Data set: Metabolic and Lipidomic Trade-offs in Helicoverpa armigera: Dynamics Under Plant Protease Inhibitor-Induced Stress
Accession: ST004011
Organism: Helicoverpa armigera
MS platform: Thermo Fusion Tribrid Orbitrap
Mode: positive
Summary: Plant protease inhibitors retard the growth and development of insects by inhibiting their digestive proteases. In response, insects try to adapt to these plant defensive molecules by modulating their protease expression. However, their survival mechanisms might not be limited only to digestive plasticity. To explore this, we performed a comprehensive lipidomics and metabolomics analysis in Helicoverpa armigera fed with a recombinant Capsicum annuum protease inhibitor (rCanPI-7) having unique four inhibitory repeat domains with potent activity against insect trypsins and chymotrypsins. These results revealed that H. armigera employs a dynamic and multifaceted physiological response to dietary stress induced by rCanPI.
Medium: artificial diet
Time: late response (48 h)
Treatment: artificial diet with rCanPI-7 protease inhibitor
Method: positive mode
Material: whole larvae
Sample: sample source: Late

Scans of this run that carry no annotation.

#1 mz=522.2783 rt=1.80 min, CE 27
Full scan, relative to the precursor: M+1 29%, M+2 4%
88.039;4, 95.085;4, 263.235;4, 337.272;100, 350.267;3

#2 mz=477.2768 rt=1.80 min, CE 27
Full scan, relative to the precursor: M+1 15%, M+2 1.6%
81.070;4, 95.085;5, 335.256;12, 336.259;100

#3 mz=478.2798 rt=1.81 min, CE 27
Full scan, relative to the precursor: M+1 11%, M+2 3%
81.069;5, 95.085;6, 109.101;4, 200.199;7, 306.277;48, 335.256;27, 336.259;20, 337.262;100

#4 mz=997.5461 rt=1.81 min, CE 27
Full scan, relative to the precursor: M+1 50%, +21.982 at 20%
184.072;4, 335.256;100, 337.271;6

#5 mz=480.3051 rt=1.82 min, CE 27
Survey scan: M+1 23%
184.072;100

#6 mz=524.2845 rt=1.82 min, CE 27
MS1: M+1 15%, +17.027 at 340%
81.069;3, 88.039;7, 95.085;4, 106.049;4, 155.009;3, 337.271;41, 338.275;31, 339.278;100, 352.272;3

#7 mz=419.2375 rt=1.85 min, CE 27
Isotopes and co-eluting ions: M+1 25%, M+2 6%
173.500;1, 185.077;1, 271.150;1, 419.237;100

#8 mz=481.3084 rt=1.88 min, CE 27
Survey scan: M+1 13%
184.072;100, 185.076;27

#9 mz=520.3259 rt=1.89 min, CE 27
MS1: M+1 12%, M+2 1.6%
86.060;3, 86.096;4, 104.106;23, 105.110;8, 184.072;100, 185.076;40, 186.076;29, 337.272;3, 502.317;8, 520.327;10

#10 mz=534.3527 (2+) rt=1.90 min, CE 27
87.044;4, 89.059;14, 133.085;15, 155.069;4, 177.111;5, 227.199;100, 228.202;6

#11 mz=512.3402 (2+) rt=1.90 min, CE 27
87.044;3, 89.059;14, 99.044;3, 133.085;16, 155.069;4, 177.111;5, 227.199;100, 228.202;5

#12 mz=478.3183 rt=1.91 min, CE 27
81.069;2, 95.085;3, 96.088;1, 109.101;1, 121.101;1, 200.199;4, 219.173;1, 306.277;21, 335.256;11, 336.259;9, 337.262;41, 478.318;100

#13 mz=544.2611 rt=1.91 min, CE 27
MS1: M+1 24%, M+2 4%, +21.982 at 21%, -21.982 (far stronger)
104.106;3, 110.021;4, 120.965;18, 133.100;3, 184.072;18, 185.076;4, 207.997;100, 337.271;39, 359.253;4, 439.219;10, 457.229;33, 544.261;10

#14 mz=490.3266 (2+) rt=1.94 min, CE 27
87.044;3, 89.059;13, 99.044;4, 104.106;5, 133.085;14, 146.981;4, 155.069;4, 177.111;4, 227.199;100, 228.202;5, 431.214;13

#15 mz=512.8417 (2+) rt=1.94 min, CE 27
87.044;4, 89.059;14, 99.044;4, 133.085;16, 155.069;4, 177.111;5, 227.199;100, 228.202;19

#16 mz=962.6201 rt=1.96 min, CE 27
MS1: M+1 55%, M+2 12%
87.044;3, 89.059;9, 133.085;8, 227.199;100

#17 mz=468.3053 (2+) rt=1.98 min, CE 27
89.059;9, 104.106;23, 133.085;10, 177.111;3, 184.072;100, 227.199;66, 450.295;10, 468.305;25

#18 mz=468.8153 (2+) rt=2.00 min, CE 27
87.044;5, 89.059;15, 99.044;5, 104.106;17, 133.085;16, 155.069;5, 177.111;5, 184.072;73, 227.199;100, 228.202;23, 450.295;5

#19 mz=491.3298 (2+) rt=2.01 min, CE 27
87.044;5, 89.059;17, 95.085;3, 99.044;5, 133.085;17, 134.088;4, 155.009;3, 155.069;4, 177.111;4, 227.199;100, 228.202;49, 229.205;6, 337.271;13, 432.217;3

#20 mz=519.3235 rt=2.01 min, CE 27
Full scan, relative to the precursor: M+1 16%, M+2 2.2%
104.106;15, 105.110;3, 184.072;100, 185.076;24, 501.314;5, 519.324;6

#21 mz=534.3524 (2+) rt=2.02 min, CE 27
87.044;3, 89.059;14, 133.085;15, 155.069;4, 177.111;5, 227.199;100, 228.202;5

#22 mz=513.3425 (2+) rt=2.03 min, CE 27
87.044;6, 89.059;18, 99.043;5, 133.085;18, 134.089;3, 155.069;4, 177.111;5, 227.199;100, 228.202;46, 229.205;6

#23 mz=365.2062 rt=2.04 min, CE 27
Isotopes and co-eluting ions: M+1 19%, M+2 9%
84.044;23, 85.879;18, 87.904;15, 148.828;19, 148.837;27, 148.847;51, 148.855;30, 148.864;26, 167.217;17, 191.103;36, 203.050;22, 209.113;30, 221.113;47, 235.129;42, 239.799;18, 277.139;100

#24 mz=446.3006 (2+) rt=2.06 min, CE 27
87.044;4, 89.059;13, 99.044;4, 133.085;15, 155.069;4, 177.111;4, 227.199;100, 228.202;5, 360.026;4, 631.349;4

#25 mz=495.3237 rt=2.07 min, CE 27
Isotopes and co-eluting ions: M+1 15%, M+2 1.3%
184.072;100, 185.075;26

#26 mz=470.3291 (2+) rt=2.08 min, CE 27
87.044;4, 89.059;21, 133.085;24, 177.111;10, 227.199;100, 228.202;6

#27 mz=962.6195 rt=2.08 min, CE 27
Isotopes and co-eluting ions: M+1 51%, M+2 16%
87.044;3, 89.059;9, 133.085;9, 227.199;100

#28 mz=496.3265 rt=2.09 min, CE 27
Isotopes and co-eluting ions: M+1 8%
104.106;4, 184.072;100, 185.076;43, 186.076;32, 478.316;3

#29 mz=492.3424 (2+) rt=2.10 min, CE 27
87.044;3, 89.059;19, 133.085;23, 177.111;9, 184.072;6, 227.199;100, 228.203;8

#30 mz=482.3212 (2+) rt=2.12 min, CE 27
184.072;100, 482.321;7

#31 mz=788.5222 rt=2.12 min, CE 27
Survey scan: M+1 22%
89.059;10, 99.044;4, 133.085;8, 155.069;3, 227.199;100, 228.202;65, 229.205;21

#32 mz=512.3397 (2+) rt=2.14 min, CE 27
87.044;5, 89.059;13, 133.085;16, 155.069;4, 177.111;5, 227.199;100, 228.202;5, 763.428;3

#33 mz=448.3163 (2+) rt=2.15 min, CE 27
87.044;3, 89.059;21, 133.085;26, 177.111;10, 227.199;100, 228.202;4

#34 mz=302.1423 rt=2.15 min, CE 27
88.075;47, 102.091;17, 106.086;55, 284.293;100, 302.143;17

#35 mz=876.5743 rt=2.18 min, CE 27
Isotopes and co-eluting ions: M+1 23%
87.043;4, 89.059;12, 99.043;4, 133.085;8, 134.088;3, 155.069;4, 184.072;6, 227.199;100, 228.202;57, 229.205;17

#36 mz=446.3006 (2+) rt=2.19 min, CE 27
87.044;4, 89.059;14, 99.044;3, 111.043;3, 133.085;14, 155.069;5, 173.505;3, 177.111;4, 227.199;100, 228.202;5, 342.017;3, 359.026;5, 360.026;12, 631.349;4

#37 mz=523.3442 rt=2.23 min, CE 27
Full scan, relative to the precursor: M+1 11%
86.096;3, 184.072;100, 185.076;55, 186.076;66, 187.080;14, 338.275;4, 505.335;3

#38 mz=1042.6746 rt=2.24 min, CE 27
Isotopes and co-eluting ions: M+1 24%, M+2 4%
184.072;100, 185.076;24, 186.076;13, 520.336;4, 521.340;8, 522.342;7, 523.345;4

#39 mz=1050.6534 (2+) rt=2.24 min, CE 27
86.096;7, 104.106;19, 146.981;7, 173.495;4, 173.505;4, 184.072;100, 198.088;8, 337.271;22, 483.245;32, 502.325;6, 520.336;39, 531.322;4, 542.318;80, 543.322;8, 790.986;9, 1039.666;5, 1050.649;7, 1061.647;4

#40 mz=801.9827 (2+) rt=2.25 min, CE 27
86.096;8, 93.376;4, 146.981;25, 148.836;5, 148.846;9, 148.857;4, 173.496;7, 173.505;5, 302.869;3, 337.271;13, 359.254;5, 483.244;74, 484.248;4, 542.318;100, 543.322;10, 784.187;3, 1376.272;4

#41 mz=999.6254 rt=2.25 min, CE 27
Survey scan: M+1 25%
184.072;100, 185.076;19, 186.076;6, 337.271;3, 520.336;5, 521.340;8, 522.342;6

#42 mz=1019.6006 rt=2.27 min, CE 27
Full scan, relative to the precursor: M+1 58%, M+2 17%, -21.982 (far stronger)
86.096;8, 146.981;38, 184.072;6, 337.271;14, 359.253;6, 483.245;100, 542.318;78

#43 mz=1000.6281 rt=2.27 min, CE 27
184.072;100, 185.076;25, 186.076;15, 337.271;4, 521.340;6, 522.342;6, 523.345;4

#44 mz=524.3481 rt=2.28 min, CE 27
184.072;45, 185.076;29, 186.076;46, 187.080;18, 188.081;5, 339.287;100

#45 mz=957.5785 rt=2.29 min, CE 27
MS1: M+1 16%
337.271;94, 338.275;100, 339.278;45

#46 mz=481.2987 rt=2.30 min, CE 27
81.069;4, 95.085;5, 309.297;10, 337.272;8, 338.275;64, 339.278;29, 340.280;100

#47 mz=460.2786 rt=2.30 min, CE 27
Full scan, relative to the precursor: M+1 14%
83.993;31, 111.074;35, 155.009;100, 163.023;29, 227.198;37, 263.235;49, 305.339;36, 306.276;37, 406.669;41, 409.074;34

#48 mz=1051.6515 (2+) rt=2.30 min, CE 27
86.096;6, 104.106;28, 146.981;7, 173.502;13, 184.072;100, 185.076;5, 198.088;12, 337.272;12, 338.275;6, 483.245;28, 484.248;13, 502.326;6, 520.336;28, 521.340;12, 542.318;49, 543.321;21, 791.484;9, 1051.649;8

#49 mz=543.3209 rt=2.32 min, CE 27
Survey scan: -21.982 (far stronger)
86.096;15, 87.099;4, 146.981;100, 147.984;8, 207.051;5, 337.271;11, 338.275;39, 359.253;3, 360.256;10, 483.245;12, 484.248;81, 543.321;24

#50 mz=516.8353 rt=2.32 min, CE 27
77.999;10, 133.100;21, 147.080;35, 179.981;55, 240.826;13, 319.759;12, 337.272;18, 373.146;13, 455.184;56, 456.188;15, 457.231;13, 464.400;14, 473.194;100, 474.200;40

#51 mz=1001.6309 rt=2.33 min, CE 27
184.072;51, 185.076;8, 186.076;6, 337.271;100, 339.287;4

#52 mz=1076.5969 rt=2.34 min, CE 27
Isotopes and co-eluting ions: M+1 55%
337.271;100

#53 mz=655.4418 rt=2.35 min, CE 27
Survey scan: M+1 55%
89.059;3, 133.085;4, 227.199;100, 228.202;71

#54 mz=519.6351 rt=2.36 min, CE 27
184.072;100

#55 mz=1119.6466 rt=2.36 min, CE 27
86.096;4, 184.072;100, 185.075;13, 427.469;3, 520.335;4, 521.341;6, 681.940;4, 1040.946;3

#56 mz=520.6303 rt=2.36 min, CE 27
184.072;100

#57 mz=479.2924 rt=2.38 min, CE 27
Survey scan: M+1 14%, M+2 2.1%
337.273;12, 338.275;100

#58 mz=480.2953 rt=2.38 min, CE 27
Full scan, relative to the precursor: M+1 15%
95.085;3, 308.293;7, 337.272;28, 338.275;22, 339.278;100

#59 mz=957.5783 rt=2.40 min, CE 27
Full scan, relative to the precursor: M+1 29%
337.271;100, 338.275;100, 339.277;48

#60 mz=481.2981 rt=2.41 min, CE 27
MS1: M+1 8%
81.069;3, 95.085;4, 309.296;17, 337.271;8, 338.275;62, 339.278;27, 340.280;100

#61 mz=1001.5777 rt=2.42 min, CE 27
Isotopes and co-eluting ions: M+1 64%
184.072;30, 185.076;5, 186.076;4, 337.271;100, 339.287;5

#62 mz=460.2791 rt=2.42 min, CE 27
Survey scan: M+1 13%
97.909;43, 128.062;33, 130.150;38, 133.039;40, 133.084;48, 144.949;36, 155.010;93, 172.834;44, 206.179;41, 223.239;35, 258.258;39, 263.235;92, 274.130;34, 306.277;100, 391.924;35, 434.277;35

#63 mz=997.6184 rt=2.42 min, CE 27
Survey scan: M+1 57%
104.106;5, 184.072;100, 502.326;5, 520.336;21

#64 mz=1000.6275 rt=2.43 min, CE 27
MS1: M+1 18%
104.106;8, 184.072;100, 185.076;24, 186.076;13, 337.271;6, 338.274;5, 520.336;6, 521.339;11, 522.342;12, 523.345;7

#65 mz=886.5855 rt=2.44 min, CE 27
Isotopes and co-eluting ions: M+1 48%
337.271;100

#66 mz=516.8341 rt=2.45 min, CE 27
85.924;8, 133.100;10, 136.939;8, 147.079;43, 147.099;7, 166.098;7, 179.981;46, 222.970;7, 296.177;8, 319.192;11, 348.287;9, 407.675;8, 407.704;9, 455.183;50, 456.188;16, 457.228;12, 473.195;100, 474.198;25

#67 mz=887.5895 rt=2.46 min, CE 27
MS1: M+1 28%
337.271;100, 338.275;78

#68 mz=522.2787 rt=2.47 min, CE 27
104.106;20, 105.110;6, 184.072;100, 185.075;40, 186.076;29, 504.332;8

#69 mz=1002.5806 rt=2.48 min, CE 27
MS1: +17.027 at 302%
104.106;8, 184.072;34, 185.075;5, 186.076;4, 337.271;100, 338.275;79, 339.287;5, 340.290;4, 520.338;3, 521.338;4

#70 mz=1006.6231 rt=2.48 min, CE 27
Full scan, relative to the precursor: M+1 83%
86.096;4, 104.106;20, 184.072;100, 483.245;8, 502.326;9, 520.336;31, 542.318;6

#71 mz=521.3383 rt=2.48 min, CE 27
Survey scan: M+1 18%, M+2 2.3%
104.107;18, 105.110;4, 184.072;100, 185.075;24, 503.330;6, 521.340;8

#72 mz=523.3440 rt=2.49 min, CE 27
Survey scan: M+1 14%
86.096;4, 104.106;31, 105.110;12, 184.072;100, 185.076;54, 186.076;65, 187.080;13, 338.275;4, 505.335;11, 523.345;17

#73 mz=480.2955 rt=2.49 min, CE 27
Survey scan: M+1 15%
81.070;3, 95.085;3, 308.294;9, 337.271;27, 338.275;21, 339.278;100

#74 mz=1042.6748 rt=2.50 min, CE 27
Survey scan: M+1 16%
86.096;3, 104.106;23, 105.110;5, 184.072;100, 185.076;24, 186.076;13, 503.330;5, 504.332;4, 520.336;10, 521.339;22, 522.342;19, 523.345;11
